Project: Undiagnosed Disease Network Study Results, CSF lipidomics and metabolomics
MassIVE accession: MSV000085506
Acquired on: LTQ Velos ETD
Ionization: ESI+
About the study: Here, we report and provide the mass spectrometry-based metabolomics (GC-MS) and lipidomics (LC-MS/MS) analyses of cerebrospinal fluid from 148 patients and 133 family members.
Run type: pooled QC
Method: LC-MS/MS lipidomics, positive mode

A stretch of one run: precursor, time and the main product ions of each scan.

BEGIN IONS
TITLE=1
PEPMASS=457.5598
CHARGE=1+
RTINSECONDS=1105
121.0312 100
END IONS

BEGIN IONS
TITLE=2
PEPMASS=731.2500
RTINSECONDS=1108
184.0294 49
185.0233 8
237.0141 8
238.0133 4
681.3716 19
682.1697 100
712.5911 6
END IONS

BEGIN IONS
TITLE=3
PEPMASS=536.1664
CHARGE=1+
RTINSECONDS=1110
147.0662 15
149.0454 43
167.0560 4
221.0851 14
223.0644 10
239.0958 4
281.0521 100
299.0626 59
326.9668 13
341.0190 16
344.9775 14
359.0299 10
415.0381 49
503.1091 3
END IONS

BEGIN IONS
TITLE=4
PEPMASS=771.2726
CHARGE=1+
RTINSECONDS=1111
121.9250 5
121.9300 5
148.0802 6
162.9561 85
163.9594 6
184.0740 100
185.0772 8
224.0459 6
265.2565 6
315.1959 6
334.1256 6
497.8405 7
519.6578 7
649.2620 8
655.7288 6
678.0367 7
711.4347 30
712.4418 28
724.0224 5
END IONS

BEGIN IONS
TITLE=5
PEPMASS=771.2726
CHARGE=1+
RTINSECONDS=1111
184.0147 5
587.6236 4
711.4157 100
712.4615 62
END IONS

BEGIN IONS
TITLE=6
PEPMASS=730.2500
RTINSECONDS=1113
184.0757 20
237.0635 11
681.1683 100
END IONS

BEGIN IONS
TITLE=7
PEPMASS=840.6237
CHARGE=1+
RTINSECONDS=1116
478.3145 6
526.3328 20
584.3315 4
655.5627 100
657.4739 4
755.4777 79
780.6993 13
781.6211 10
782.6489 42
804.6727 8
805.5323 4
END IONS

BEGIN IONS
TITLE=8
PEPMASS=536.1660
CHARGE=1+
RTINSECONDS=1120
147.0660 16
149.0453 44
167.0560 5
221.0849 14
223.0642 10
225.0431 3
239.0955 4
281.0520 100
299.0624 60
326.9666 13
341.0186 15
344.9771 15
359.0296 9
415.0379 49
END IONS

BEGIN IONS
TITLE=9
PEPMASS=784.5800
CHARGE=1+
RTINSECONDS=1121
184.0121 100
185.0258 25
186.0156 10
END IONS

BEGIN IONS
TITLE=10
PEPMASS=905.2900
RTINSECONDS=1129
502.3411 17
518.4602 13
526.2815 11
603.2923 13
635.1884 18
661.4723 10
733.4523 10
758.6550 11
765.5383 12
768.2272 13
776.2689 12
780.5212 47
781.7238 19
782.5384 10
796.4949 11
797.6585 14
801.2571 10
828.7090 14
830.4763 15
841.4022 13
844.5631 16
845.5856 20
846.5378 15
870.6677 14
875.8746 15
886.9071 39
887.7272 100
888.6549 69
END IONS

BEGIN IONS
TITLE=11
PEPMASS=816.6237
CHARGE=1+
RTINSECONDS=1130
478.3928 14
502.2967 40
631.5331 7
675.3076 12
756.5582 6
757.4920 13
758.5970 100
780.6102 14
781.5472 15
782.7142 4
797.7847 7
798.7680 8
799.6838 34
800.9675 5
END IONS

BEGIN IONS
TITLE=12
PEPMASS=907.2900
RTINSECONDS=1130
256.1826 19
504.4044 41
505.2836 21
526.3467 22
603.3734 15
624.3654 46
625.4323 29
626.6067 17
629.5817 19
651.2270 23
688.6613 57
748.6269 24
755.7076 19
761.6234 14
779.1610 16
780.7689 32
806.6049 23
821.6787 16
828.5548 27
846.6360 100
847.6440 58
848.6381 19
851.4667 36
854.9086 26
878.1119 15
887.6921 27
889.0255 25
889.7385 45
END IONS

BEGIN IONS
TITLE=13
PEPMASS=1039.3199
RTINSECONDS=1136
503.5466 61
727.6461 49
748.6899 36
780.5316 77
781.6080 76
799.7922 40
861.5376 52
870.6539 46
880.1062 36
889.5839 45
899.2130 46
909.9050 66
934.0234 54
954.0563 40
954.8561 45
956.5121 34
975.8265 37
979.4731 45
980.7803 33
981.8163 39
989.4655 47
994.2690 49
1018.1973 50
1019.9224 100
1020.8704 50
1021.8676 69
1022.9351 32
1028.3077 80
END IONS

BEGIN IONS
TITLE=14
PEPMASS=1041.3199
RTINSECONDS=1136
537.2510 24
665.5157 26
727.6826 21
728.4312 100
782.6230 32
785.5361 32
796.7983 28
806.5426 21
815.5397 22
819.3961 22
824.2833 42
830.5558 40
832.6769 26
891.1281 77
909.6086 41
925.3593 38
937.4324 35
953.9097 23
955.4666 33
966.6901 44
981.2445 62
982.5515 84
983.5228 85
997.6569 26
1004.9844 30
1006.2812 42
1023.5784 29
1029.0901 37
END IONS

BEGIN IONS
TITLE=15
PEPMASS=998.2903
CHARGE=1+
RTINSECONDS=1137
147.0660 5
149.0453 17
207.0331 5
221.0849 8
223.0640 11
225.0430 11
266.9996 24
281.0518 39
285.0106 35
299.0626 26
341.0187 57
344.9777 4
355.0708 100
359.0297 33
415.0363 6
429.0883 10
END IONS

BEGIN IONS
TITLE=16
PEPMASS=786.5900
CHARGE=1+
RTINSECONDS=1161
125.0002 4
184.0738 100
185.0772 24
186.0781 10
END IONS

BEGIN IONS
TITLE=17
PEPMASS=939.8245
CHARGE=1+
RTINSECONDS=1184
603.5088 85
621.5081 7
885.7724 90
903.0618 6
903.7621 13
920.1289 3
921.6600 100
END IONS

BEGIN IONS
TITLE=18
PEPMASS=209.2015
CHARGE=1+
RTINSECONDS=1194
124.0758 8
139.0643 30
149.0302 78
151.1136 9
152.1776 21
153.1560 17
163.1584 14
167.1426 43
182.1902 75
191.1342 100
192.2234 12
END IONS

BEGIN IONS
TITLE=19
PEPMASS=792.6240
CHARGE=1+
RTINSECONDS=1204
104.1070 25
184.0736 100
250.2568 3
262.2536 22
478.3307 13
774.5814 7
END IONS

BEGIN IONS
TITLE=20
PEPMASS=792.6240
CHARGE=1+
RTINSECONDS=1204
184.1176 9
262.2884 12
478.3199 19
612.6047 23
614.6556 4
630.6822 8
651.6072 15
664.0522 12
733.5168 9
734.5881 77
756.5886 6
757.6299 5
774.5624 100
775.6020 3
783.7118 3
END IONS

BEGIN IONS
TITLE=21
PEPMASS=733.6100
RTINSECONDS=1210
184.0737 100
185.0772 26
186.0780 10
END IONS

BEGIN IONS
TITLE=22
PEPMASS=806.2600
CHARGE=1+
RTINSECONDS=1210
237.0800 100
238.0805 27
239.0764 25
311.0988 6
END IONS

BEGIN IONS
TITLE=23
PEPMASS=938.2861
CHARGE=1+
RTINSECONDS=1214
147.0652 5
149.0450 15
211.1158 3
221.0853 7
223.0632 9
225.0436 12
237.0799 70
266.9993 20
278.7975 3
281.0518 29
285.0106 32
299.0615 22
341.0188 51
355.0705 100
359.0289 29
371.1022 4
415.0412 5
429.0915 10
658.6948 4
692.8708 3
693.7018 4
END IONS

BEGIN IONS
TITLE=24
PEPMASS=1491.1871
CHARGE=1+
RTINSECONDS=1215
731.6165 51
760.6014 71
774.6329 8
943.6616 100
END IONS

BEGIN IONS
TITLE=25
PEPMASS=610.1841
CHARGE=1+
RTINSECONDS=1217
147.0662 5
149.0454 14
221.0850 32
239.0958 8
266.9999 12
281.0522 22
285.0107 20
299.0626 13
344.9776 4
355.0709 100
400.9857 16
415.0382 10
418.9964 4
END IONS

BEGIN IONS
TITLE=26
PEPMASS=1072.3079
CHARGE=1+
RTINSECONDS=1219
268.0238 10
282.2916 3
341.9784 15
355.1289 33
356.0702 14
429.0906 12
504.1532 14
578.1094 10
753.8740 4
799.1561 10
816.2832 11
835.2498 7
869.9686 6
1036.8654 8
1038.2526 100
1055.9301 10
END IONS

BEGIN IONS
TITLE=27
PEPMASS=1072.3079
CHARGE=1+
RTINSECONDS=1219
267.1766 12
281.0837 16
325.1105 8
341.0916 66
345.0290 18
355.0559 54
355.6973 15
371.0249 50
415.0787 22
429.1880 32
445.0397 18
495.1034 12
503.1660 35
519.5192 19
721.4738 10
782.7117 12
887.0417 16
993.1559 20
993.9230 18
1007.3290 38
1020.7966 32
1029.7930 49
1035.8575 39
1037.3702 100
1054.3881 4
END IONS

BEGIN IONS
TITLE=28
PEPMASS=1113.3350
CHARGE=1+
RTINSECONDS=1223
331.3885 12
479.1479 18
755.5554 7
761.6302 14
766.7062 17
769.4762 9
782.5765 56
783.7100 58
798.5646 7
808.7227 19
832.5387 25
843.6152 43
856.5850 30
857.6539 18
858.4775 100
890.2082 11
910.3616 24
940.8276 8
956.9152 18
964.4313 31
1026.1035 33
1054.8020 63
1056.5891 13
1061.9652 14
1075.0265 20
1078.6387 16
1097.0815 23
1105.1743 7
END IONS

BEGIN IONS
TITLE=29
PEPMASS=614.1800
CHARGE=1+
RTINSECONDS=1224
149.0453 27
151.0419 16
221.0848 26
222.0860 16
223.0814 37
239.0952 7
241.0922 9
268.9972 18
281.0516 11
282.0510 11
283.0490 28
284.0494 9
285.0101 11
286.0106 11
287.0075 27
288.0081 12
289.0045 8
301.0594 16
346.9760 8
355.0708 20
356.0714 26
357.0686 100
358.0691 44
359.0661 61
402.9837 12
403.9839 15
404.9822 20
419.0331 9
END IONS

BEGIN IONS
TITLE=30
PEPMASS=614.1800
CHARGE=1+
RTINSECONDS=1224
221.0748 4
223.1570 3
283.0583 4
355.0838 20
356.1016 23
357.0835 100
358.0780 42
359.0820 58
373.1750 4
375.1191 3
581.2238 9
597.2604 13
END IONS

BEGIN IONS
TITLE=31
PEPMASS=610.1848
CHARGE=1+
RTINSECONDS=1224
147.0660 4
149.0452 14
221.0849 32
239.0956 9
266.9996 12
281.0518 21
285.0105 20
299.0624 12
344.9772 3
355.0707 100
400.9855 15
415.0378 10
418.9960 4
END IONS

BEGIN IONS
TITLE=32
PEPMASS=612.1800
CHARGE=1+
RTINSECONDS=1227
147.0661 8
149.0450 23
221.0849 41
222.0855 10
223.0814 16
239.0955 9
266.9998 15
267.9987 5
268.9969 11
281.0516 21
282.0513 9
283.0492 14
285.0097 23
286.0103 9
287.0071 19
299.0627 11
300.0636 5
301.0602 11
328.9661 5
355.0707 59
356.0705 39
357.0686 100
400.9822 7
401.9879 7
402.9833 20
415.0352 4
417.0348 11
420.9934 7
END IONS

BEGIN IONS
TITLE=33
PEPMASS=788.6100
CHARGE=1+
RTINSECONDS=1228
184.0784 100
185.0335 27
186.0393 10
END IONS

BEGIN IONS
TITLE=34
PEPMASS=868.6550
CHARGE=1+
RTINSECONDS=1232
146.9823 95
184.0743 18
224.7731 17
281.0613 17
334.8439 15
337.9828 16
343.1960 25
504.3503 30
506.3632 46
515.8652 17
526.3287 100
600.5079 27
603.5330 27
625.5240 53
657.5488 19
724.5045 27
783.5716 25
END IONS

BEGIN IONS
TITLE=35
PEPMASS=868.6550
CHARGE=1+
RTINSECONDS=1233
504.4257 7
506.3868 8
526.3683 22
783.5778 38
808.5775 49
809.4882 30
810.6068 100
832.5519 11
833.6626 6
834.6624 4
838.7384 3
850.6710 5
851.7272 4
END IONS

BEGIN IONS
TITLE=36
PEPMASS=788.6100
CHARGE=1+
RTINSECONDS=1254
184.0596 100
185.0549 24
186.0504 10
770.7731 3
771.7113 15
END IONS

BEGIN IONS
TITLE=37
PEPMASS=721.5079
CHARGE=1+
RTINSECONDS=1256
184.0671 100
286.0586 25
361.2332 27
365.3254 22
385.4582 23
429.3970 24
465.3575 35
575.6968 23
591.6235 35
593.5765 20
597.6216 25
603.6588 36
605.6173 23
632.6384 29
633.4915 30
636.2943 28
637.2609 45
658.7335 20
660.9645 34
661.6035 41
663.5573 64
667.8585 25
673.5170 22
678.7319 64
685.2973 26
702.4424 30
703.7336 55
704.6149 30
END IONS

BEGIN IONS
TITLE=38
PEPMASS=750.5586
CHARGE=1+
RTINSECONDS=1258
125.0002 3
184.0738 100
185.0773 20
186.0783 5
END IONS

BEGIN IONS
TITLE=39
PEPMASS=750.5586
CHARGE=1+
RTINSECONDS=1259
184.0533 100
185.1348 24
186.1463 4
625.6032 9
626.5914 6
663.5167 11
END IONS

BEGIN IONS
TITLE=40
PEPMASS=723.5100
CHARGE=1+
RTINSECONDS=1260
598.7178 4
599.5532 27
607.4221 6
663.4149 44
664.4587 100
665.3635 4
705.2665 23
706.4039 19
END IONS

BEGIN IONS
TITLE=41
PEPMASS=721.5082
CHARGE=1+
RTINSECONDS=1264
184.1512 100
185.1355 9
186.1452 18
198.0195 7
270.1896 12
283.2507 13
284.3113 11
299.2813 7
307.1439 9
342.3614 7
377.1964 8
421.3041 4
423.2198 7
480.5435 14
483.4879 8
520.4913 9
547.3196 11
571.1425 6
600.2570 6
637.2772 8
658.0718 3
661.7703 14
663.5883 5
702.0847 3
703.6035 15
704.7598 4
721.5031 57
END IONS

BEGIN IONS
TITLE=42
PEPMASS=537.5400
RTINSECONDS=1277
254.2487 4
271.2754 3
281.2961 40
282.2800 100
299.3066 80
310.3115 4
537.5382 10
END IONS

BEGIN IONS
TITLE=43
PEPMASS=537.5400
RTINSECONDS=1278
281.2983 100
282.2463 16
299.2768 30
309.3391 4
519.4800 10
END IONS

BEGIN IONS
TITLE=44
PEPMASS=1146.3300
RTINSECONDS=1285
297.2332 4
355.1060 26
371.1319 4
429.1245 26
445.2015 15
503.2240 16
519.2011 8
536.4258 4
689.7626 7
751.0961 4
768.7886 7
792.6158 7
796.4280 4
996.6246 5
1004.2259 4
1016.6249 5
1085.3884 5
1087.7206 10
1094.7659 8
1096.4290 4
1103.9164 7
1107.9017 4
1109.7141 14
1111.0194 100
1111.6643 7
1114.7441 5
1127.5306 9
1136.7467 5
END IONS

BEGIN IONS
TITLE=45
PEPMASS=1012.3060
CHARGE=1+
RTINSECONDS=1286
147.0659 5
149.0453 21
207.0329 5
221.0850 12
223.0642 13
225.0434 15
237.0800 75
266.9995 21
281.0518 40
285.0105 40
299.0621 26
311.0986 5
324.9870 4
326.9669 4
341.0187 60
344.9713 3
355.0708 100
359.0293 35
371.1025 5
415.0387 7
429.0899 12
END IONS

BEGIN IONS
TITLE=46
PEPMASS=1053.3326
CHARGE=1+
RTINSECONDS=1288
339.1691 12
418.2960 23
491.3188 20
507.4455 15
650.2773 12
685.1913 44
705.6412 31
720.8707 17
724.5320 48
769.8483 17
770.4679 56
792.3281 26
810.6089 39
820.6145 13
905.2266 38
914.1006 21
965.0859 19
966.2240 12
969.7098 80
983.2354 56
986.6575 24
1010.5956 12
1018.6392 30
1022.3981 36
1023.6080 52
1034.8945 24
1035.8674 49
1036.7864 100
END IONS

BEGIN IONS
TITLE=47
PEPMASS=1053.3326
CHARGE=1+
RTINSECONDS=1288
357.3398 28
477.3979 24
573.0697 26
620.7871 30
691.3920 33
726.5140 23
735.3580 24
741.4886 50
768.5947 25
769.7217 43
770.6312 38
825.5995 44
870.0876 26
890.9611 63
893.2224 29
935.8064 28
952.7469 38
968.5045 56
980.8428 26
993.4993 79
994.6583 46
995.8364 78
1003.1154 37
1009.4482 29
1017.4106 100
1035.1162 63
1035.8695 76
1036.8409 46
END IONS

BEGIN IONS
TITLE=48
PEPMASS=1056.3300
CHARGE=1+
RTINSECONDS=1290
299.1205 30
333.2496 35
404.7660 13
492.3431 11
555.5302 12
608.3824 13
611.2489 39
651.6558 18
758.5896 35
768.5874 77
773.7459 9
782.1948 42
804.6445 48
846.7793 34
867.7669 26
913.8360 7
939.8294 16
954.5292 8
971.5975 28
979.4890 14
982.5094 19
994.2743 60
996.4189 68
997.3028 43
998.6194 70
1038.0673 100
1038.9302 44
1039.9342 21
END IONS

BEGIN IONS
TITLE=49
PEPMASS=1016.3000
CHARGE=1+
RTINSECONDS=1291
149.0455 26
159.8686 19
162.0595 23
181.9721 18
225.0452 19
237.0800 100
239.0760 41
243.8210 19
281.0525 41
283.0482 35
285.0101 56
294.1776 19
303.9661 20
312.9377 19
341.0193 51
342.0177 24
343.0154 56
355.0709 56
356.0732 54
357.0682 73
361.0257 40
409.7164 18
409.9021 18
447.6938 21
511.3512 21
644.1594 21
679.1654 21
END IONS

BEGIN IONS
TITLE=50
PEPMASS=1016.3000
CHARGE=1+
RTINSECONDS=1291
281.1057 7
282.0447 5
283.0000 8
343.0610 7
355.0630 13
356.0521 9
357.0599 17
358.0615 5
371.0299 7
373.1764 8
429.0398 16
430.0569 15
431.0064 32
432.0800 11
433.1134 8
448.1271 5
503.0132 11
504.1292 16
505.0497 26
506.0229 14
507.1277 15
727.9991 4
950.1613 5
951.2053 6
965.3315 11
966.5011 50
967.2244 100
981.1886 35
END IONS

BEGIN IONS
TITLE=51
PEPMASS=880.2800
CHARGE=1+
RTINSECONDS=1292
163.0608 5
223.0643 4
237.0799 100
238.0804 25
239.0765 23
311.0987 5
END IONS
